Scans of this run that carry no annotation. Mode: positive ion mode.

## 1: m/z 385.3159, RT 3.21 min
m/e: 96.0814 113.1074 114.0929 209.1656 210.1681 226.1905 227.1768 228.1614 322.1823 322.2488 323.2506 324.2573 340.2599 341.2635
Rel. Int.: 6.71 3.26 17.11 46.26 10.64 9.97 29.20 4.69 2.50 100.00 19.93 3.87 99.95 19.35

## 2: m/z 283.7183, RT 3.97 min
m/e: 96.0818 113.1098 114.0921 149.0101 209.1615 210.1644 227.1743
Rel. Int.: 14.98 6.85 100.00 5.66 17.74 4.42 6.23

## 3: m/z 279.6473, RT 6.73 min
m/e: 86.0987 104.1086 124.9988 136.9314 147.0429 154.9426 162.9481 166.0632 172.9525 180.9590 184.0727 190.9607 198.9694 240.1004
Rel. Int.: 23.52 26.76 72.66 16.92 18.93 14.72 13.95 15.10 21.03 13.67 100.00 20.46 21.31 36.72

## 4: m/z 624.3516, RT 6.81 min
m/e: 475.9955 477.9899 540.0065 558.0167 622.0290
Rel. Int.: 2.12 3.72 10.22 3.09 100.00

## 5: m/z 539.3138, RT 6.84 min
m/e: 86.0969 104.1076 125.0003 146.9813 184.0737 258.1105 337.2752 483.2489 484.2494 526.3280
Rel. Int.: 3.40 26.49 6.52 2.63 100.00 2.63 2.73 16.35 2.74 4.25

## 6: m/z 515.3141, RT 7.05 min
m/e: 86.0977 104.1073 146.9821 184.0732 216.9787 313.2755 314.2743 415.2271 459.2489 460.2529 478.3276 479.3313 485.7809 515.3184
Rel. Int.: 3.06 32.06 17.18 7.79 2.54 24.85 4.82 3.18 100.00 10.26 8.36 3.61 3.47 3.49

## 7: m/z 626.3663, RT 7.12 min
m/e: 122.0598 140.0703 152.0708 188.0914 206.1027 220.0369 276.0628 542.3243 543.3281 544.3374 572.3334 590.3439 623.0302 624.0344
Rel. Int.: 36.35 14.84 32.37 76.03 18.86 29.96 23.28 93.75 27.71 13.61 13.70 11.12 100.00 26.90

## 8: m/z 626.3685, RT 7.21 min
m/e: 122.0605 152.0701 188.0928 220.0392 276.0620 476.9972 540.0104 541.0099 542.3259 543.3293 559.0217 622.0277 623.0322 624.0349
Rel. Int.: 4.66 3.44 9.78 4.01 3.26 2.25 2.44 10.75 14.73 4.68 3.92 4.11 100.00 28.22

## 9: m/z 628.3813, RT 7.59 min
m/e: 122.0610 134.0585 140.0709 152.0700 170.0798 188.0919 206.1022 220.0378 276.0645 544.3402 545.3411 546.3516 574.3523 592.3611
Rel. Int.: 35.69 8.42 17.35 23.29 6.20 66.11 8.59 27.15 32.47 100.00 35.52 6.49 9.84 8.30

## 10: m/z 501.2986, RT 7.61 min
m/e: 95.0861 120.9673 194.9996 308.9435 341.3053 342.3093 364.9727 381.2965 443.2529 461.2660 462.2714 477.2348 478.2411 495.2409
Rel. Int.: 4.50 11.12 9.40 9.15 38.48 7.62 5.22 4.22 11.33 100.00 20.76 15.11 4.71 10.71

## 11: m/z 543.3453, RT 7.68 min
m/e: 86.0980 104.1076 146.9811 184.0740 240.1027 341.3047 342.3074 373.1948 487.2805 488.2862 506.3645 514.3110 541.3317 543.3485
Rel. Int.: 4.67 35.74 14.06 6.40 2.62 17.25 3.04 3.36 100.00 18.40 9.03 3.91 6.67 6.20

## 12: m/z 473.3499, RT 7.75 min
m/e: 112.0295 131.0010 149.0119 217.1291 223.0489 226.1324 285.1761 303.1829 322.2268 322.7285 323.2337 359.2120 377.2213 473.3454
Rel. Int.: 13.71 4.73 14.77 19.09 20.75 7.01 11.26 34.40 35.11 11.30 5.65 18.07 11.30 100.00

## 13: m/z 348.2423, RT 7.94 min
m/e: 112.0276 121.0986 131.0008 135.1179 149.0116 167.0235 223.0482 230.1326 293.1787 311.1895 312.1907 315.1782 329.2004 330.2021
Rel. Int.: 12.19 5.93 21.91 7.67 29.54 16.02 16.88 7.26 15.83 100.00 15.61 6.07 94.58 11.14

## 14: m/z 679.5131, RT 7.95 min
m/e: 348.2423 348.7426 351.2509 352.2534 353.2554
Rel. Int.: 10.35 4.90 100.00 20.74 2.66

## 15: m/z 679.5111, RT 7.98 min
m/e: 230.1356 348.2416 348.7451 351.2509 352.2531 353.2557
Rel. Int.: 2.18 13.09 3.99 100.00 21.70 2.56

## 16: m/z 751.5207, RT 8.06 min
m/e: 184.0724 209.1203 221.1164 247.2093 374.2535 377.2697 398.2555 398.7570 399.2643 401.2670 402.2708 506.3609 605.3965 751.5177
Rel. Int.: 10.39 2.10 5.62 3.23 2.17 4.99 7.69 4.46 2.15 16.33 3.45 3.31 2.57 100.00

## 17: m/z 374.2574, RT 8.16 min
m/e: 81.0708 95.0869 109.1025 131.0016 149.0112 167.0225 197.1201 206.1263 263.2364 319.1935 337.2060 338.2087 355.2175 356.2190
Rel. Int.: 5.54 10.46 5.97 23.65 26.68 20.07 8.09 6.12 7.61 15.86 100.00 22.36 14.05 5.12

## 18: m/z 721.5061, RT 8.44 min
m/e: 184.0717 426.3196 426.8224 721.5078
Rel. Int.: 29.39 11.04 3.66 100.00

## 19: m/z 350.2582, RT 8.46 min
m/e: 95.0882 109.1032 112.0292 131.0011 149.0116 167.0219 223.0476 231.1435 295.1955 313.2054 331.2147 332.2186
Rel. Int.: 5.53 6.75 15.50 23.73 36.79 17.75 18.46 14.92 11.77 45.14 100.00 27.00

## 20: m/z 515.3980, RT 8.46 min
m/e: 112.0290 149.0121 223.0497 231.1424 240.1472 313.2072 313.2751 331.2162 350.2581 350.7592 351.2571 387.2437 388.2452 405.2545
Rel. Int.: 14.45 9.94 19.67 47.07 11.16 16.98 6.35 37.01 100.00 43.53 9.78 26.44 6.86 10.82

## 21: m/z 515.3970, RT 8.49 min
m/e: 112.0279 149.0132 223.0484 231.1447 240.1466 313.2056 313.2747 331.2150 332.2191 349.2236 350.2580 350.7598 387.2411 405.2480
Rel. Int.: 23.00 14.12 27.86 48.24 9.59 20.10 8.58 40.53 9.42 9.22 100.00 38.48 22.01 13.88

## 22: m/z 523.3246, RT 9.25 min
m/e: 140.0678 184.0714 381.2948 381.3281 463.3006 464.3050 523.3270
Rel. Int.: 16.15 45.86 16.56 22.01 94.57 32.73 100.00

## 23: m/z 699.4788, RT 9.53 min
m/e: 184.0751 264.2674 506.3645 699.4786
Rel. Int.: 7.82 3.98 4.19 100.00

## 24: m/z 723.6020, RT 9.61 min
m/e: 184.0742 361.2775 723.6016
Rel. Int.: 3.50 0.59 100.00

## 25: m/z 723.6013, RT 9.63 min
m/e: 184.0743 339.2885 361.2776 723.6031
Rel. Int.: 10.93 2.57 2.14 100.00

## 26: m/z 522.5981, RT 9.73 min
m/e: 125.0010 184.0722 381.3319 522.5983
Rel. Int.: 3.37 16.94 3.37 100.00

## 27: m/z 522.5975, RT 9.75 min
m/e: 184.0744 522.5972
Rel. Int.: 20.47 100.00

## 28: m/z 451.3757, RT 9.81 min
m/e: 184.0750 449.2012 451.3765
Rel. Int.: 24.58 5.41 100.00

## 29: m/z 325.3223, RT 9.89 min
m/e: 266.2816 284.2946 285.2988
Rel. Int.: 8.97 100.00 19.09

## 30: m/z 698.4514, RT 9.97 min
m/e: 124.9990 184.0737 185.0770 675.4498 698.4519
Rel. Int.: 2.32 100.00 3.28 2.46 32.79

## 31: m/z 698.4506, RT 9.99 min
m/e: 124.9998 184.0736 185.0766 262.2528 698.4497
Rel. Int.: 2.40 100.00 4.55 3.02 31.08

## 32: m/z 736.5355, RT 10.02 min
m/e: 184.0731 185.0784 264.2676 592.5735 734.5607 734.9718 736.5317
Rel. Int.: 25.71 1.33 1.16 2.59 1.87 1.30 100.00

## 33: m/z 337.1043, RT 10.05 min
m/e: 88.0781 337.1022
Rel. Int.: 100.00 86.47

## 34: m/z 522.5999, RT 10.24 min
m/e: 184.0748 270.3202 381.3263 522.5987
Rel. Int.: 20.15 3.48 3.37 100.00

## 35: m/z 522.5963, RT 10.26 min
m/e: 184.0740 185.0759 381.3325 522.5972
Rel. Int.: 22.52 1.99 3.40 100.00

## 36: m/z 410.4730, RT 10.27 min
m/e: 184.0755 264.2701 265.2703 410.4715
Rel. Int.: 12.72 7.22 2.49 100.00

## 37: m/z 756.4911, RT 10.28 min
m/e: 184.0735 185.0757 339.2885 733.4884 733.9907 756.4931
Rel. Int.: 93.16 2.00 4.10 4.56 3.24 100.00

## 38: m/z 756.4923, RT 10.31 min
m/e: 184.0733 185.0746 200.1234 475.2889 533.3292 733.4862 733.9894 756.4921
Rel. Int.: 97.61 3.35 2.31 2.77 1.96 3.44 3.68 100.00

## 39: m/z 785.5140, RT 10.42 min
m/e: 184.0733 185.0768 785.5116
Rel. Int.: 100.00 4.06 13.77

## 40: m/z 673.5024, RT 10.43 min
m/e: 184.0723 335.2210 339.2881 391.2466 669.9353 670.4728 671.4376 671.4824 673.5013
Rel. Int.: 14.36 12.08 4.46 7.63 4.53 5.51 4.27 5.97 100.00

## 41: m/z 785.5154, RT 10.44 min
m/e: 184.0734 185.0761 785.5121
Rel. Int.: 100.00 4.57 22.05

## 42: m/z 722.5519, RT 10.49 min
m/e: 184.0743 539.5236 719.9794 722.5554
Rel. Int.: 17.63 6.26 3.65 100.00

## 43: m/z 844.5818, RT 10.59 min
m/e: 184.0727 621.4146 661.6012 737.5023 795.5388 814.5348 842.6628 844.5786
Rel. Int.: 49.00 2.09 1.81 2.00 2.25 2.76 2.14 100.00

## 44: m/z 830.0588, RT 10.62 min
m/e: 117.0924 184.0739 185.0777 233.1757 313.1962 417.2507 563.3723 688.6372 689.6492 737.5077 806.5513 827.5991 827.6879 830.0585
Rel. Int.: 3.02 38.38 5.27 4.09 3.31 3.28 5.34 3.76 5.45 3.13 3.83 2.83 3.57 100.00

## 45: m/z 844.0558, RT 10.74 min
m/e: 87.0430 99.0837 184.0730 185.0760 200.1235 417.2524 475.2898 533.3394 591.3688 707.4600 820.5479 823.5385 841.5752 844.0575
Rel. Int.: 1.72 1.66 11.59 2.05 2.14 1.88 3.86 1.81 3.87 1.60 2.74 1.86 1.77 100.00

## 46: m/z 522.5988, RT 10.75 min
m/e: 184.0745 185.0766 254.2820 282.3132 381.3291 522.5978
Rel. Int.: 12.13 2.27 5.18 3.14 3.08 100.00

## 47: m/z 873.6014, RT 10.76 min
m/e: 117.0913 184.0734 185.0776 447.2942 575.5057 576.5000 599.5012 600.4985 737.5100 843.5651 870.6944 871.6273 871.6973 873.6013
Rel. Int.: 2.07 51.07 2.61 1.94 26.17 3.96 4.02 1.71 1.50 1.41 5.08 1.77 3.96 100.00

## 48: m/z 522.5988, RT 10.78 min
m/e: 184.0440 184.0739 254.2831 282.3141 522.5974
Rel. Int.: 2.79 10.85 2.56 6.57 100.00

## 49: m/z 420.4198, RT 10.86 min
m/e: 93.0689 146.9854 292.2990 294.2761 306.3136 321.1435 420.4200
Rel. Int.: 5.77 5.44 14.88 7.95 8.01 11.07 100.00

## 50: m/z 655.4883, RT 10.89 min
m/e: 317.2100 318.2120 373.2348 652.6379 653.3905 653.6505 655.4914
Rel. Int.: 18.87 4.46 5.01 9.09 5.14 4.42 100.00

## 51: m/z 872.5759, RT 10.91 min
m/e: 87.0462 184.0743 200.1219 417.2462 475.2860 591.3737 601.5192 649.4173 707.4561 765.4970 823.5469 870.0880 870.6985 872.5764
Rel. Int.: 2.44 17.32 2.31 2.46 2.98 3.10 2.06 2.64 1.91 2.22 2.06 1.86 3.62 100.00

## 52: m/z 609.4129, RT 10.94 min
m/e: 280.2672 282.3126 310.3147 313.2710 563.5471 564.5619 607.5323 609.4128
Rel. Int.: 7.68 8.68 7.11 5.29 4.91 4.91 4.84 100.00

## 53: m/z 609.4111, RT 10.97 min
m/e: 282.3130 389.2519 505.3368 609.4127
Rel. Int.: 5.43 4.61 4.24 100.00

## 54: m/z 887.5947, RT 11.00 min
m/e: 117.0932 188.0928 279.2677 280.2722 389.2545 505.3420 562.3006 583.5073 584.5126 585.5159 679.4608 737.5046 802.5363 887.5979
Rel. Int.: 7.75 8.84 22.22 6.13 4.96 6.59 8.88 44.02 18.63 6.59 8.17 5.13 6.63 100.00

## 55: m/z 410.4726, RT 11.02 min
m/e: 128.1413 156.1393 186.2214 242.2831 270.3197 408.4209 410.4728
Rel. Int.: 1.32 8.26 1.20 1.02 1.12 30.30 100.00

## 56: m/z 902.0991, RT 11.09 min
m/e: 229.1392 417.2437 475.2842 533.3255 591.3713 601.5172 602.5229 649.4094 707.4568 765.4987 823.5303 878.5880 900.1296 902.0994
Rel. Int.: 1.54 1.44 1.91 2.77 1.74 4.43 1.63 1.88 2.70 2.98 1.26 1.40 1.34 100.00

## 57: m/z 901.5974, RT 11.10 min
m/e: 87.0449 417.2516 475.2904 533.3320 591.3696 601.5176 649.4095 707.4536 765.4962 879.0905 881.5839 899.1201 899.6050 901.5960
Rel. Int.: 1.94 1.50 1.75 1.59 1.51 2.36 2.09 2.10 1.79 1.46 1.62 1.38 1.63 100.00

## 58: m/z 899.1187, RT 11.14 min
m/e: 87.0447 157.1244 200.1237 417.2472 475.2872 533.3290 591.3712 601.5208 649.4103 707.4419 765.4926 879.5861 881.5812 899.1166
Rel. Int.: 50.83 59.42 44.87 81.49 100.00 69.63 78.22 43.24 76.90 52.49 85.50 47.19 54.44 47.19

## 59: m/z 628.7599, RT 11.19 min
m/e: 621.4054 625.4526 626.4094 628.7595
Rel. Int.: 3.59 2.43 2.63 100.00

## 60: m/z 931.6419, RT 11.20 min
m/e: 326.0608 577.5318 578.5295 605.5480 931.6428
Rel. Int.: 2.15 3.11 2.09 4.32 100.00

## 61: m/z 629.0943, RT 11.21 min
m/e: 389.2372 474.3134 530.3752 586.4473 629.0944
Rel. Int.: 2.26 2.40 5.80 3.38 100.00

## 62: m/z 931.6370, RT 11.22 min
m/e: 577.5265 579.5297 605.5482 606.5421 737.4902 795.5416 928.6616 930.0912 931.6387
Rel. Int.: 4.04 2.74 1.76 1.85 2.17 1.98 1.80 1.69 100.00

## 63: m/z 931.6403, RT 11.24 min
m/e: 417.2421 475.2917 533.3339 577.5123 578.5303 579.5284 649.4056 708.4614 765.4967 823.5415 907.6063 929.1472 929.6538 931.6277
Rel. Int.: 1.71 1.66 2.99 3.58 1.71 2.37 1.98 1.68 2.66 1.83 1.81 1.96 1.73 100.00

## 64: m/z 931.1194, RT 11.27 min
m/e: 99.0809 157.1232 417.2455 475.2916 533.3237 591.3687 592.3790 605.5471 649.4046 707.4581 766.4885 823.5483 928.6465 931.1188
Rel. Int.: 1.40 1.76 1.58 1.72 2.02 2.91 1.29 2.88 1.35 2.49 1.29 2.20 2.23 100.00

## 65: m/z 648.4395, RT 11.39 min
m/e: 264.2737 282.3131 447.2980 648.4419
Rel. Int.: 4.20 8.85 4.15 100.00

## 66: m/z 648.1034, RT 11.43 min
m/e: 117.0900 264.2716 282.3125 496.3278 648.1039
Rel. Int.: 2.77 2.94 2.67 2.55 100.00

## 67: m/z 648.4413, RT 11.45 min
m/e: 264.2682 282.3080 563.3692 632.0885 648.4403
Rel. Int.: 2.09 4.72 2.11 2.73 100.00

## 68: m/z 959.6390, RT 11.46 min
m/e: 81.0339 87.0460 99.0825 475.2874 533.3292 591.3732 649.4061 823.5567 824.5342 957.1632 957.6668 959.6365
Rel. Int.: 1.50 2.89 2.66 1.76 1.52 1.44 1.59 1.30 1.32 2.35 3.20 100.00

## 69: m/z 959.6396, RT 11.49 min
m/e: 200.1251 215.1646 417.2693 533.3289 591.3671 707.4530 765.5012 766.4939 823.5331 882.5919 940.6267 957.1629 957.6625 959.6390
Rel. Int.: 1.26 1.34 1.50 2.39 1.22 1.38 1.93 1.63 1.20 2.04 1.35 3.43 3.05 100.00

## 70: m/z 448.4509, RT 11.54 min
m/e: 179.1664 196.1665 320.3301 322.3065 336.3292 337.3332 374.3813 446.4367 448.4508
Rel. Int.: 4.97 8.20 13.16 13.34 6.01 6.52 4.73 5.37 100.00

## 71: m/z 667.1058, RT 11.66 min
m/e: 389.2475 417.2402 646.9142 651.4376 651.7598 665.5223 667.1013
Rel. Int.: 4.16 3.83 5.10 3.79 3.21 3.33 100.00

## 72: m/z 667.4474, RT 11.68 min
m/e: 651.4350 651.7648 652.4432 665.3602 667.4476
Rel. Int.: 4.59 4.18 1.81 2.12 100.00

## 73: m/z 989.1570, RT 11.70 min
m/e: 87.0431 200.1212 649.4224 707.4541 765.4885 881.5931 939.6064 987.2091 989.1615
Rel. Int.: 1.68 2.13 1.81 3.39 2.40 1.87 1.62 1.91 100.00

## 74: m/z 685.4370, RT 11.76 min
m/e: 683.4402 685.4371
Rel. Int.: 1.46 100.00

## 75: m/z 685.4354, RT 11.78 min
m/e: 685.4354
Rel. Int.: 100.00

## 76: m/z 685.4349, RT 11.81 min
m/e: 685.4349
Rel. Int.: 100.00

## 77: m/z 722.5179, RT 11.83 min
m/e: 495.2661 496.2705 551.3292 552.3303 607.3903 608.3945 663.4521 664.4550 685.4349 686.4382
Rel. Int.: 9.74 3.03 13.50 4.46 13.20 5.95 11.54 5.17 100.00 28.15

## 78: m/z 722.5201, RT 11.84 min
m/e: 495.2655 496.2697 551.3278 552.3300 607.3913 608.3939 663.4531 664.4553 685.4343 686.4380
Rel. Int.: 10.72 3.09 13.35 5.42 12.78 4.91 10.03 4.16 100.00 30.98

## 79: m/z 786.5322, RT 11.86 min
m/e: 122.0934 123.0911 124.0878 125.0833 126.0651 127.0868 184.0727 495.2622 551.3281 552.3374 607.3920 608.3914 663.4526 664.4584
Rel. Int.: 2.93 14.95 100.00 31.08 2.67 3.11 21.14 9.84 12.51 6.91 14.93 6.59 10.46 9.15

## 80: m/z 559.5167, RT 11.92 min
m/e: 515.3214 559.5153
Rel. Int.: 3.31 100.00

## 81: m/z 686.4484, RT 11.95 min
m/e: 533.3218 615.4930 616.5018 671.1033 683.4446 686.4474
Rel. Int.: 2.10 10.93 8.83 2.52 4.22 100.00

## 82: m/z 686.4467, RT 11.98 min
m/e: 447.2929 467.3099 481.8091 615.4946 616.4997 671.1082 671.4406 684.4235 686.4467
Rel. Int.: 2.60 3.51 3.00 25.35 19.75 4.22 3.14 3.03 100.00

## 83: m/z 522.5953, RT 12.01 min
m/e: 184.0710 522.5983
Rel. Int.: 4.17 100.00

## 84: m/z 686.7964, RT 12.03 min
m/e: 389.2519 438.2917 615.4966 616.5020 684.4484 686.7969
Rel. Int.: 2.91 2.67 15.52 8.26 2.61 100.00

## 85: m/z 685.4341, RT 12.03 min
m/e: 615.4983 616.4942 617.5018 671.4474 683.4319 685.4357
Rel. Int.: 51.27 21.58 8.29 7.59 11.39 100.00

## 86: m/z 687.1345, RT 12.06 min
m/e: 685.4378 687.1318
Rel. Int.: 49.25 100.00

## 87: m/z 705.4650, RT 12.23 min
m/e: 481.3063 607.4039 641.5110 642.5159 690.4714 690.8215 705.4623
Rel. Int.: 3.52 4.20 9.90 4.20 4.79 5.02 100.00

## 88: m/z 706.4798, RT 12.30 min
m/e: 641.4998 690.1333 706.4803
Rel. Int.: 5.50 4.82 100.00

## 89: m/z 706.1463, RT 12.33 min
m/e: 452.2852 706.1459
Rel. Int.: 5.70 100.00

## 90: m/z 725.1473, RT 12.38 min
m/e: 685.4408 686.4357 709.4809 709.8129 710.1494 721.4653 722.4699 725.1454
Rel. Int.: 9.85 7.18 5.35 7.36 6.08 5.23 5.90 100.00

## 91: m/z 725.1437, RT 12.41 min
m/e: 452.7896 685.4458 706.4777 709.4723 709.8025 725.1447
Rel. Int.: 2.90 7.68 3.01 3.46 3.69 100.00

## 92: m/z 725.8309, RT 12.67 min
m/e: 724.8135 725.1412 725.4146 725.4924 725.8262 726.1606
Rel. Int.: 15.71 21.34 9.42 70.90 100.00 43.92

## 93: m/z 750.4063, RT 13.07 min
m/e: 709.3800 710.3841 711.3806 712.3832 713.3799
Rel. Int.: 100.00 45.68 49.56 16.59 2.52

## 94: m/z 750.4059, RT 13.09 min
m/e: 709.3798 710.3842 711.3804 712.3810 713.3812
Rel. Int.: 100.00 44.38 48.75 16.52 2.43

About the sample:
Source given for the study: food metagenome
Acquired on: maXis
Material: Pork_NFS_raw
Setting: solid material, frozen
Extract: ethanol-water (19:1)
Method: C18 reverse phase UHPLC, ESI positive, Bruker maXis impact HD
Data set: GFOP - Food - Beverage - Data set 1
Tags: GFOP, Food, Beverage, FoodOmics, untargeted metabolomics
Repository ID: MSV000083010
